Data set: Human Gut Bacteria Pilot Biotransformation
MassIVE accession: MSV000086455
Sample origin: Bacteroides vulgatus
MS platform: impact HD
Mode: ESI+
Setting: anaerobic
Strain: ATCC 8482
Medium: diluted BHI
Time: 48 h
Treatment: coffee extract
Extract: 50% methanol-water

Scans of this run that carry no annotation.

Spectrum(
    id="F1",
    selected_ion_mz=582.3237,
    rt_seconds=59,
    mz=[582.3240, 465.2384, 368.1817, 351.1533, 343.2219, 240.1105, 240.0739, 216.1156, 215.1120, 130.0636, 129.0601, 129.0234, 84.0272],
    intensity=[525, 74, 62, 91, 82, 184, 47, 62, 484, 68, 1000, 40, 76]
)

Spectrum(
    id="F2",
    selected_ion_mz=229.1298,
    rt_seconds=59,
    mz=[215.0653, 187.9464, 183.0825, 169.0126, 150.9287, 148.9350, 124.9478, 117.0278, 116.0258, 112.0367, 104.9838, 98.9264, 90.8973, 86.0436, 84.9825, 84.0252, 83.9900, 73.0270, 72.0230, 70.0067],
    intensity=[210, 57, 68, 51, 74, 111, 56, 88, 1000, 49, 61, 48, 54, 416, 50, 74, 237, 57, 124, 350]
)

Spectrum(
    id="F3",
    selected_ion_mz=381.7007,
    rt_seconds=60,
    mz=[367.2017, 343.2163, 292.1101, 241.0879, 240.1109, 239.1251, 239.0880, 237.0995, 216.1140, 215.1122, 202.0553, 181.0645, 171.0387, 156.0404, 147.0062, 146.0532, 137.0392, 136.0349, 129.0607, 129.0240, 120.0081, 119.0042, 91.0046],
    intensity=[40, 51, 41, 42, 177, 185, 42, 93, 48, 335, 60, 119, 46, 72, 96, 58, 69, 1000, 264, 49, 46, 57, 54]
)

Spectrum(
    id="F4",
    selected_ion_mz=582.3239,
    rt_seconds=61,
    mz=[582.3248, 465.2395, 368.1807, 351.1552, 343.2217, 240.1111, 216.1158, 215.1120, 212.0751, 130.0638, 129.0603, 129.0249, 84.0278],
    intensity=[541, 53, 51, 85, 74, 174, 81, 450, 43, 59, 1000, 43, 94]
)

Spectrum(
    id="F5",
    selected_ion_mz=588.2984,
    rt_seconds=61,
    mz=[402.1880, 385.1768, 384.1773, 366.1667, 357.1648, 356.1791, 304.1136, 303.1129, 286.1570, 286.0905, 285.1006, 275.1167, 268.0724, 267.0882, 259.0819, 257.1033, 203.0574, 202.0535, 198.0581, 188.0798, 187.0766, 185.0240, 174.0537],
    intensity=[88, 68, 217, 57, 45, 80, 79, 576, 42, 112, 1000, 107, 160, 44, 112, 78, 45, 586, 46, 81, 784, 47, 42]
)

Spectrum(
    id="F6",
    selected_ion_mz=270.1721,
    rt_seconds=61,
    mz=[270.1729, 253.1437, 212.1189, 211.1162, 210.9433, 184.1194, 183.1179, 166.0869, 141.0628, 138.0886, 113.0615, 110.0133, 98.0105],
    intensity=[224, 55, 133, 1000, 41, 65, 624, 111, 161, 136, 76, 66, 276]
)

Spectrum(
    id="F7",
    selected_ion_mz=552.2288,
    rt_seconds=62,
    mz=[366.1532, 244.1048, 204.0780, 203.0737, 187.0421, 185.0624, 159.0418, 153.0257, 137.0372, 136.0351, 129.0575, 70.0079],
    intensity=[46, 45, 57, 1000, 43, 42, 109, 53, 92, 743, 48, 57]
)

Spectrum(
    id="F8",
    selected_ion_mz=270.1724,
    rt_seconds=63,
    mz=[270.1740, 212.1184, 211.1167, 184.1204, 183.1170, 166.0868, 141.0626, 138.0863, 113.0605, 110.0128, 98.0100, 86.0442],
    intensity=[157, 78, 1000, 97, 676, 104, 200, 108, 107, 50, 275, 47]
)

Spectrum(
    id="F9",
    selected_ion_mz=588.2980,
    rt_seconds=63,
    mz=[402.1864, 384.1768, 356.1808, 304.1147, 303.1122, 286.1001, 285.0999, 275.1125, 268.0725, 267.0882, 259.0799, 257.1043, 203.0542, 202.0521, 198.0591, 188.0773, 187.0764, 185.0230, 173.0952, 70.0058],
    intensity=[52, 213, 49, 100, 518, 132, 1000, 95, 129, 46, 84, 65, 53, 538, 45, 62, 655, 61, 60, 53]
)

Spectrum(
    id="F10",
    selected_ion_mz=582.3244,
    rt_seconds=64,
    mz=[582.3245, 564.3184, 558.0191, 484.2344, 465.2368, 454.2248, 414.2267, 368.1815, 351.1561, 343.2210, 337.0864, 308.1200, 244.1405, 244.1089, 241.1102, 240.1096, 240.0709, 227.0745, 216.1105, 215.1122, 213.0717, 195.0477, 187.0762, 173.0937, 169.1010, 167.0474, 163.0017, 130.0640, 129.0608, 129.0242, 127.0425, 84.0285, 70.0076],
    intensity=[638, 40, 100, 42, 153, 79, 87, 89, 102, 119, 59, 48, 85, 56, 54, 235, 81, 47, 82, 525, 49, 108, 70, 41, 62, 64, 43, 109, 1000, 41, 95, 51, 55]
)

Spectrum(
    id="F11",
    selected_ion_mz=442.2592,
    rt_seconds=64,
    mz=[244.1052, 231.0930, 230.0882, 227.0760, 213.0606, 185.1329, 173.0961, 155.0449, 133.0190, 86.0429, 70.0069],
    intensity=[171, 101, 1000, 48, 176, 110, 41, 47, 106, 84, 200]
)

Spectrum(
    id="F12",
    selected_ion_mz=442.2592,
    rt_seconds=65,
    mz=[244.1089, 231.0943, 230.0883, 227.0785, 213.0593, 185.1337, 171.0449, 147.0380, 133.0189, 129.0613, 116.0269, 86.0435, 70.0073],
    intensity=[176, 138, 1000, 69, 108, 173, 45, 123, 138, 63, 49, 197, 141]
)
